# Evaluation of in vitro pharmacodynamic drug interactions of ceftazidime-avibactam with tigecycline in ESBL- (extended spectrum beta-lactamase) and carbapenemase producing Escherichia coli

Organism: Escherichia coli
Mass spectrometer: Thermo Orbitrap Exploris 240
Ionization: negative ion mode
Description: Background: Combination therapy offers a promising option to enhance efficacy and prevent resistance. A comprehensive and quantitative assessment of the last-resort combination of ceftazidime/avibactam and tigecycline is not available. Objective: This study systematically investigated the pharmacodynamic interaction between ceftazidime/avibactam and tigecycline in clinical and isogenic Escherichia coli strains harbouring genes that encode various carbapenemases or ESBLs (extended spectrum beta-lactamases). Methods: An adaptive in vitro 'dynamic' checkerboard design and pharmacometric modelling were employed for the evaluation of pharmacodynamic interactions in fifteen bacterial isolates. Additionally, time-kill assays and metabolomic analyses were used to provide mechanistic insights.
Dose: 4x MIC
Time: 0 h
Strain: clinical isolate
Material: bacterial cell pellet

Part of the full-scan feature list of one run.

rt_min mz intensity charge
0.76 309.2800 1.0e6 1
0.76 134.8948 7.5e5 -
0.76 461.2943 6.9e5 -
0.76 337.1845 5.9e5 -
0.76 353.3066 5.6e5 -
0.76 70.8166 5.0e5 -
0.76 489.3254 4.6e5 -
0.76 377.2367 4.6e5 -
0.76 191.1079 4.3e5 -
0.76 686.4201 4.0e5 -
0.76 224.0279 3.8e5 -
0.76 63.8085 3.8e5 -
0.76 301.2172 3.0e5 -
0.76 341.3063 3.0e5 -
0.76 413.3471 2.8e5 -
0.77 118.9043 2.1e6 -
0.77 351.2214 2.0e6 1
0.77 116.9072 2.0e6 -
0.77 539.5047 2.0e6 1
0.77 249.1498 1.8e6 -
0.77 397.2276 1.2e6 -
0.77 630.4850 9.8e5 1
0.77 323.1689 8.5e5 -
0.77 295.2642 7.8e5 -
0.77 285.1709 7.8e5 -
0.77 537.4888 6.7e5 -
0.77 441.2528 5.6e5 -
0.77 183.0110 4.8e5 -
0.77 565.5201 4.8e5 -
0.77 345.2288 3.1e5 -
0.77 485.2809 2.7e5 -
0.77 81.2968 2.2e5 -
0.77 347.2078 1.8e5 -
0.78 305.2158 2.0e6 -
0.78 511.4734 1.9e6 1
0.78 199.1341 1.4e6 -
0.78 301.1659 8.9e5 -
0.78 120.9014 8.6e5 -
0.78 63.8088 7.6e5 -
0.78 254.1399 3.7e5 -
0.78 303.2330 3.5e5 -
0.78 301.2386 3.0e5 -
0.78 337.2366 2.7e5 -
0.78 355.3223 2.6e5 -
0.79 291.2001 1.6e6 1
0.79 509.4578 6.5e5 -
0.79 197.1185 3.6e5 -
0.79 341.2701 3.0e5 -
0.79 383.3537 2.8e5 -
0.79 432.2794 2.0e5 -
0.80 79.9438 1.7e6 -
0.80 83.0583 7.6e5 -
0.80 83.1699 3.7e5 -
0.80 787.5123 3.6e5 -
0.80 483.4422 2.7e5 -
0.80 187.0978 2.7e5 -
0.80 85.9490 2.6e5 -
0.80 769.5022 2.5e5 -
0.80 287.1865 2.4e5 -
0.81 722.5058 1.3e6 -
0.81 255.2438 1.2e6 -
0.81 771.5180 9.4e5 1
0.81 277.1848 9.3e5 -
0.81 295.2279 9.2e5 -
0.81 249.1861 7.3e5 -
0.81 759.5173 7.0e5 -
0.81 309.1532 6.7e5 -
0.81 256.2323 5.5e5 -
0.81 283.1374 2.9e5 -
0.81 317.1606 2.5e5 -
0.82 299.2592 1.5e6 1
0.82 83.0584 1.0e6 -
0.82 743.4864 9.7e5 1
0.82 82.8345 8.1e5 -
0.82 211.1705 7.5e5 -
0.82 705.4705 6.4e5 1
0.82 251.2018 6.1e5 -
0.82 663.4240 6.0e5 1
0.82 80.0553 5.2e5 -
0.82 286.2023 2.4e5 -
0.82 303.1813 2.4e5 -
0.82 82.9459 2.4e5 -
0.82 369.3018 2.2e5 -
0.82 149.0609 2.2e5 -
0.83 665.4396 2.1e6 1
0.83 763.5126 1.4e6 1
0.83 297.1707 1.4e6 -
0.83 761.4968 1.4e6 1
0.83 735.4813 1.3e6 1
0.83 255.1968 1.2e6 -
0.83 789.5282 1.0e6 1
0.83 731.4863 6.6e5 1
0.83 761.5322 5.9e5 -
0.83 223.1342 5.5e5 -
0.83 282.0984 5.3e5 -
0.83 707.4864 5.0e5 -
0.83 689.4395 4.9e5 1
0.83 313.2022 4.6e5 -
0.83 283.2280 4.5e5 -
0.83 295.1375 4.4e5 -
0.83 247.1705 3.7e5 -
0.83 327.2541 3.2e5 -
0.83 271.1915 3.1e5 -
0.83 293.2123 2.6e5 -
0.83 741.4705 2.5e5 -
0.83 285.2436 2.4e5 -
0.83 385.2238 2.1e5 -
0.83 341.1798 2.1e5 -
0.83 283.2010 1.3e5 -
0.84 271.2280 1.7e6 -
0.84 257.1396 1.5e6 1
0.84 155.0716 9.0e5 -
0.84 113.0609 6.2e5 -
0.84 257.2123 5.2e5 -
0.84 229.1810 4.9e5 -
0.84 305.1607 3.1e5 -
0.84 99.0452 2.5e5 -
0.84 285.1347 2.4e5 -
0.84 257.1760 2.3e5 -
0.84 321.1924 1.8e5 -
0.84 315.1450 1.7e5 -
0.84 707.4509 1.6e5 -
0.85 267.1966 8.7e5 -
0.85 277.1445 7.6e5 -
0.85 183.1392 6.9e5 -
0.85 383.2558 5.6e5 -
0.85 321.1721 3.9e5 -
0.85 315.1816 3.5e5 -
0.85 263.1653 3.4e5 -
0.85 259.1551 3.1e5 -
0.85 253.1811 2.9e5 -
0.85 283.1916 2.6e5 -
0.85 321.1556 2.5e5 -
0.85 223.2068 2.4e5 -
0.85 299.1865 2.0e5 -
0.85 251.1290 1.9e5 -
0.85 224.1657 1.9e5 -
0.85 247.1915 1.6e5 -
0.85 87.0088 1.4e5 -
0.86 209.1548 1.1e6 -
0.86 243.1966 9.5e5 -
0.86 236.0963 8.8e5 -
0.86 241.1811 7.7e5 -
0.86 227.1654 7.5e5 -
0.86 236.1054 6.2e5 -
0.86 255.1239 3.6e5 -
0.86 740.5232 3.4e5 -
0.86 241.1082 3.3e5 -
0.86 255.1603 3.3e5 -
0.86 225.1134 2.9e5 -
0.86 247.1375 2.9e5 -
0.86 231.1603 2.9e5 -
0.86 369.2401 2.7e5 -
0.86 315.2544 2.5e5 -
0.86 265.1811 2.4e5 -
0.86 363.2030 2.4e5 -
0.86 279.1604 2.4e5 -
0.86 275.1502 2.1e5 -
0.86 243.1603 2.1e5 -
0.86 339.1820 2.0e5 -
0.86 710.4760 1.9e5 -
0.86 289.1658 1.9e5 -
0.86 137.0610 1.9e5 -
0.86 207.1392 1.8e5 -
0.86 211.0976 1.7e5 -
0.86 267.1602 1.7e5 -
0.86 243.1240 1.7e5 -
0.86 237.1861 1.6e5 -
0.86 273.1708 1.4e5 -
0.86 303.1450 1.4e5 -
0.86 738.5065 1.4e5 -
0.86 291.1603 1.4e5 -
0.87 509.2885 1.0e6 1
0.87 169.1236 9.3e5 -
0.87 213.1498 8.9e5 1
0.87 221.1314 8.6e5 -
0.87 700.4917 7.6e5 1
0.87 712.4919 7.1e5 -
0.87 307.1550 6.6e5 -
0.87 281.1759 6.2e5 -
0.87 283.1664 6.0e5 -
0.87 269.1396 6.0e5 -
0.87 691.5104 4.8e5 -
0.87 229.1447 4.6e5 -
0.87 728.5230 4.5e5 -
0.87 79.3906 4.5e5 -
0.87 215.1653 4.3e5 -
0.87 325.1661 3.7e5 -
0.87 449.2314 3.4e5 -
0.87 266.0784 3.0e5 -
0.87 741.5261 2.9e5 -
0.87 285.2073 2.3e5 -
0.87 730.5384 2.0e5 -
0.87 737.4905 1.9e5 -
0.87 251.1655 1.9e5 -
0.87 79.5020 1.8e5 -
0.87 345.1479 1.7e5 -
0.87 245.1760 1.2e5 -
0.87 329.1527 1.2e5 -
0.87 214.1450 1.1e5 -
0.88 242.1763 1.8e6 1
0.88 253.1447 1.7e6 -
0.88 481.2574 1.0e6 -
0.88 483.2731 7.6e5 -
0.88 177.0922 5.7e5 -
0.88 674.4761 5.7e5 1
0.88 155.1079 5.5e5 -
0.88 129.0923 5.3e5 -
0.88 249.1134 4.8e5 -
0.88 520.3046 4.8e5 -
0.88 275.1404 4.7e5 -
0.88 187.1342 4.0e5 -
0.88 492.2733 3.8e5 -
0.88 201.1134 3.5e5 -
0.88 464.2786 3.1e5 -
0.88 424.2474 2.9e5 -
0.88 201.1497 2.8e5 -
0.88 185.1185 2.5e5 -
0.88 500.6576 2.0e5 -
0.88 273.1345 1.8e5 -
0.88 213.1135 1.6e5 -
0.88 251.0595 1.4e5 -
0.88 259.1089 1.3e5 -
0.88 270.2078 1.1e5 -
0.88 231.1240 1.1e5 -
0.88 167.1080 1.1e5 -
0.90 634.4452 1.6e6 1
0.90 76.4999 1.5e6 -
0.90 171.1029 7.5e5 -
0.90 632.4293 7.5e5 1
0.90 416.3751 5.7e5 1
0.90 658.4449 4.4e5 1
0.90 494.2892 3.2e5 -
0.90 173.1184 3.0e5 -
0.90 360.2398 2.0e5 -
0.90 169.0984 1.7e5 -
0.90 313.0996 1.6e5 -
0.90 676.4552 1.4e5 -
0.90 228.1606 1.2e5 -
0.90 285.1457 1.1e5 -
0.90 191.1079 9.1e4 -
0.91 704.4869 5.1e5 -
0.91 76.6114 4.2e5 -
0.91 730.5023 4.0e5 1
0.91 732.5177 3.2e5 1
0.91 676.4924 2.9e5 1
0.91 79.6145 2.8e5 -
0.91 713.4953 2.7e5 -
0.91 606.4139 2.2e5 -
0.91 788.5077 2.1e5 -
0.91 76.2760 2.1e5 -
0.91 76.4993 1.9e5 -
0.91 306.0766 1.8e5 -
0.91 123.9022 1.6e5 -
0.91 648.4606 1.5e5 -
0.91 73.3853 1.5e5 -
0.91 261.1344 1.3e5 -
0.91 159.1029 1.2e5 -
0.91 73.6093 1.0e5 -
0.92 342.2402 2.2e5 -
0.92 191.0199 1.7e5 -
0.92 378.2173 1.3e5 -
0.92 390.1806 1.0e5 -
0.93 141.0171 1.1e6 -
0.93 340.1881 6.5e5 1
0.93 201.0257 5.6e5 -
0.93 376.1651 4.8e5 1
0.93 217.0032 2.6e5 -
0.93 134.8649 1.6e5 -
0.94 133.0144 1.0e5 -
0.94 145.0872 8.9e4 -
0.95 249.1358 3.6e5 1
0.95 204.1243 2.5e5 -
0.95 89.0245 2.3e5 -
0.95 243.1715 1.9e5 -
0.95 96.9698 1.1e5 -
0.96 637.5350 3.1e5 1
0.96 165.0228 2.4e5 -
0.96 102.0561 1.1e5 -
0.97 134.8663 1.1e5 -
0.98 121.0296 1.3e5 -
0.99 330.2039 9.4e4 -
0.99 314.2088 9.0e4 -
1.00 403.1840 1.1e5 -
1.01 156.9910 2.3e5 -
1.02 229.1559 1.4e5 -
1.07 61.0181 2.3e6 -
1.07 155.0020 6.3e5 -
1.08 143.1079 7.0e5 -
1.11 136.8918 3.2e5 -
1.11 135.8949 1.2e5 -
1.13 134.8948 1.0e6 -
1.13 253.1447 4.5e5 -
1.13 249.1134 1.7e5 -
1.13 144.1112 1.3e5 -
1.13 275.1403 1.0e5 -
1.17 239.0599 1.1e5 -
1.17 338.1977 9.7e4 -
1.18 106.0412 2.0e6 -
1.18 112.9857 4.6e5 -
1.18 235.1215 1.4e5 -
1.20 167.8369 3.5e5 -
1.20 169.8338 3.0e5 -
1.20 352.2135 3.0e5 -
1.20 171.8320 1.2e5 -
1.23 91.0302 1.2e6 -
1.23 107.0364 1.1e6 -
1.23 97.0408 9.0e5 -
1.23 105.0459 4.0e5 -
1.23 96.0568 2.7e5 -
1.23 134.0725 2.4e5 -
1.23 194.9060 1.2e5 -
1.25 79.6146 1.3e5 -
1.25 789.5280 1.0e5 -
1.26 155.0019 1.8e6 -
1.26 116.9286 1.2e6 -
1.26 253.1115 3.5e5 -
1.26 293.1799 1.6e5 -
1.26 676.4921 1.3e5 -
1.26 60.0199 9.7e4 -
1.27 145.0521 2.2e6 -
1.27 109.0408 1.9e6 -
1.27 133.0521 1.4e6 -
1.27 132.0568 1.2e6 -
1.27 124.0517 1.1e6 -
1.27 120.0568 1.0e6 -
1.27 130.0412 9.9e5 -
1.27 118.0412 9.7e5 -
1.27 171.0678 9.7e5 -
1.27 186.0786 9.5e5 -
1.27 163.0627 9.1e5 -
1.27 131.0364 8.3e5 -
1.27 147.0678 8.2e5 -
1.27 121.0521 7.8e5 -
1.27 159.0678 7.8e5 -
1.27 82.0411 7.8e5 -
1.27 172.0631 6.5e5 -
1.27 148.0518 5.7e5 -
1.27 225.0895 5.5e5 -
1.27 122.0361 5.5e5 -
1.27 82.0299 5.4e5 -
1.27 136.0518 5.0e5 -
1.27 198.0787 4.7e5 -
1.27 150.0674 4.2e5 -
1.27 104.0256 4.1e5 -
1.27 175.0627 4.1e5 -
1.27 161.0834 3.9e5 -
1.27 205.0732 3.7e5 -
1.27 173.0835 3.6e5 -
1.27 189.0784 3.1e5 -
1.27 200.0944 3.0e5 -
1.27 183.0678 2.8e5 -
1.27 212.0943 2.8e5 -
1.27 239.1262 2.3e5 -
1.27 196.0630 2.1e5 -
1.27 216.0891 2.0e5 -
1.27 158.0473 1.9e5 -
1.27 187.0627 1.8e5 -
1.27 204.0891 1.7e5 -
1.27 158.0725 1.4e5 -
1.27 182.0474 1.1e5 -
1.27 164.0831 9.7e4 -
1.27 224.0942 9.3e4 -
1.28 213.0896 8.4e5 -
1.28 252.1004 4.1e5 -
1.28 237.0895 3.8e5 -
1.28 210.0787 3.8e5 -
1.28 184.0630 3.1e5 -
1.28 185.0834 3.1e5 -
1.28 211.0739 2.9e5 -
1.28 239.1053 2.8e5 -
1.28 227.1052 2.2e5 -
1.28 255.1003 2.0e5 -
1.28 309.1751 1.8e5 -
1.28 191.0940 1.5e5 -
1.28 238.0848 1.3e5 -
1.28 166.9839 1.2e5 -
1.28 228.0892 1.1e5 -
1.28 218.1049 1.1e5 -
1.28 337.2059 1.0e5 -
1.29 141.0171 7.4e5 -
1.29 119.0171 6.9e5 -
1.29 100.9337 3.3e5 -
1.29 173.9577 1.0e5 -
1.29 221.0309 1.0e5 -
1.29 234.9217 1.0e5 -
1.29 735.4817 9.6e4 -
1.29 692.5135 9.2e4 -
1.29 61.9894 8.9e4 -
1.30 155.0019 2.2e6 1
1.30 172.9581 8.6e5 -
1.30 94.9807 4.3e5 -
1.30 292.8917 3.2e5 -
1.30 310.9023 3.0e5 -
1.30 130.9443 2.4e5 -
1.30 233.9244 1.5e5 -
1.30 208.9347 1.3e5 -
1.30 770.4946 1.3e5 1
1.30 314.9280 9.4e4 -
1.31 265.1481 9.7e5 1
